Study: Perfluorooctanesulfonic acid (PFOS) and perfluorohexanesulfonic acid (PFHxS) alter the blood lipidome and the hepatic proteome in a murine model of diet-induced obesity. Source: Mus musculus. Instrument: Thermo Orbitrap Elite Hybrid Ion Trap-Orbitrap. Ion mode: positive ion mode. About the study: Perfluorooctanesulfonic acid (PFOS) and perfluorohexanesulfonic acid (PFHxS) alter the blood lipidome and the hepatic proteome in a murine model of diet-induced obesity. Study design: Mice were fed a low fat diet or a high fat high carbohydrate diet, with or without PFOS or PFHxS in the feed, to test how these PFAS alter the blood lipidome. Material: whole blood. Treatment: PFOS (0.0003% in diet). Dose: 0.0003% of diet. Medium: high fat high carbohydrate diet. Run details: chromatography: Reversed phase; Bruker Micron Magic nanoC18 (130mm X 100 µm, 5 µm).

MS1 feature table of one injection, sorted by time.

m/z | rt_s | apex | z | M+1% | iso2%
409.115 | 2133 | 8.7e2 | - | - | -
395.168 | 2136 | 2.4e3 | - | - | -
1003.242 | 2136 | 2.3e3 | - | - | -
373.186 | 2136 | 2.0e3 | - | - | -
427.118 | 2136 | 1.9e3 | - | - | -
398.278 | 2136 | 1.9e3 | - | - | -
762.590 | 2136 | 1.6e3 | - | - | -
1006.241 | 2136 | 1.1e3 | - | - | -
932.223 | 2136 | 1.0e3 | - | - | -
381.085 | 2140 | 3.1e3 | - | - | -
350.202 | 2140 | 2.4e3 | - | - | -
380.262 | 2140 | 1.0e3 | - | - | -
379.246 | 2140 | 9.4e2 | - | - | -
429.282 | 2143 | 4.1e3 | - | - | -
482.324 | 2143 | 1.0e3 | - | - | -
401.043 | 2143 | 1.0e3 | - | - | -
478.329 | 2145 | 7.1e3 | 1 | 27 | -
532.113 | 2145 | 6.7e3 | - | - | -
380.298 | 2145 | 1.6e3 | - | - | -
475.055 | 2145 | 1.6e3 | - | - | -
400.046 | 2145 | 9.2e2 | - | - | -
459.096 | 2145 | 9.2e2 | - | - | -
705.211 | 2145 | 9.1e2 | - | - | -
377.230 | 2148 | 2.6e3 | - | - | -
930.224 | 2148 | 2.6e3 | - | - | -
359.219 | 2148 | 2.5e3 | - | - | -
399.290 | 2148 | 2.4e3 | - | - | -
504.344 | 2148 | 2.4e3 | - | - | -
359.057 | 2148 | 2.1e3 | - | - | -
395.062 | 2148 | 2.1e3 | - | - | -
443.113 | 2148 | 1.8e3 | - | - | -
366.288 | 2148 | 1.1e3 | - | - | -
490.107 | 2148 | 9.7e2 | - | - | -
518.321 | 2148 | 9.5e2 | - | - | -
767.540 | 2149 | 1.0e3 | - | - | -
374.102 | 2149 | 1.0e3 | - | - | -
841.172 | 2149 | 8.6e2 | - | - | -
351.087 | 2152 | 1.5e3 | - | - | -
458.099 | 2152 | 1.4e3 | - | - | -
471.344 | 2152 | 1.0e3 | - | - | -
365.285 | 2154 | 5.2e3 | - | - | -
429.217 | 2154 | 4.5e3 | 1 | 32 | -
383.204 | 2154 | 2.6e3 | - | - | -
367.277 | 2154 | 2.3e3 | - | - | -
1001.286 | 2154 | 2.0e3 | 1 | 50 | -
398.345 | 2154 | 2.0e3 | - | - | -
839.173 | 2154 | 1.7e3 | - | - | -
387.289 | 2154 | 1.6e3 | - | - | -
914.193 | 2154 | 7.9e2 | - | - | -
641.066 | 2157 | 2.5e3 | - | - | -
1004.243 | 2157 | 2.3e3 | 1 | 82 | -
931.222 | 2157 | 2.1e3 | - | - | -
367.086 | 2157 | 1.9e3 | - | - | -
367.300 | 2157 | 1.9e3 | - | - | -
672.422 | 2157 | 1.3e3 | - | - | -
507.065 | 2157 | 1.3e3 | - | - | -
363.022 | 2157 | 1.1e3 | - | - | -
637.146 | 2157 | 9.1e2 | - | - | -
369.225 | 2157 | 8.7e2 | - | - | -
493.013 | 2157 | 8.7e2 | - | - | -
363.214 | 2161 | 2.8e3 | - | - | -
375.214 | 2161 | 1.9e3 | - | - | -
566.052 | 2161 | 1.1e3 | - | - | -
543.099 | 2161 | 1.0e3 | - | - | -
432.885 | 2161 | 9.0e2 | - | - | -
464.207 | 2165 | 2.4e3 | - | - | -
391.285 | 2165 | 1.2e3 | - | - | -
357.281 | 2165 | 1.0e3 | - | - | -
763.216 | 2168 | 2.0e3 | - | - | -
481.156 | 2168 | 1.6e3 | - | - | -
616.175 | 2168 | 1.3e3 | - | - | -
998.287 | 2172 | 4.1e3 | 1 | 100 | 78
353.267 | 2172 | 1.4e3 | - | - | -
395.272 | 2172 | 9.4e2 | - | - | -
379.122 | 2172 | 9.4e2 | - | - | -
705.211 | 2172 | 9.3e2 | - | - | -
744.552 | 2172 | 7.1e2 | - | - | -
365.230 | 2175 | 3.4e3 | - | - | -
909.237 | 2175 | 2.2e3 | 1 | 65 | -
908.237 | 2175 | 2.1e3 | - | - | -
368.317 | 2175 | 1.1e3 | - | - | -
1077.261 | 2176 | 4.9e3 | - | - | -
725.162 | 2176 | 3.0e3 | 1 | 67 | -
378.319 | 2176 | 2.0e3 | - | - | -
398.278 | 2176 | 1.7e3 | - | - | -
892.229 | 2176 | 1.6e3 | - | - | -
658.406 | 2176 | 1.1e3 | - | - | -
381.330 | 2176 | 1.0e3 | - | - | -
490.107 | 2176 | 9.9e2 | - | - | -
656.318 | 2176 | 8.0e2 | - | - | -
367.336 | 2176 | 7.4e2 | - | - | -
502.292 | 2178 | 4.2e3 | 1 | 31 | -
361.273 | 2178 | 2.2e3 | - | - | -
967.247 | 2178 | 1.1e3 | - | - | -
457.083 | 2178 | 1.1e3 | - | - | -
369.123 | 2178 | 9.9e2 | - | - | -
364.230 | 2178 | 7.8e2 | - | - | -
373.220 | 2181 | 4.9e3 | - | - | -
433.065 | 2181 | 2.1e3 | - | - | -
364.303 | 2181 | 2.0e3 | - | - | -
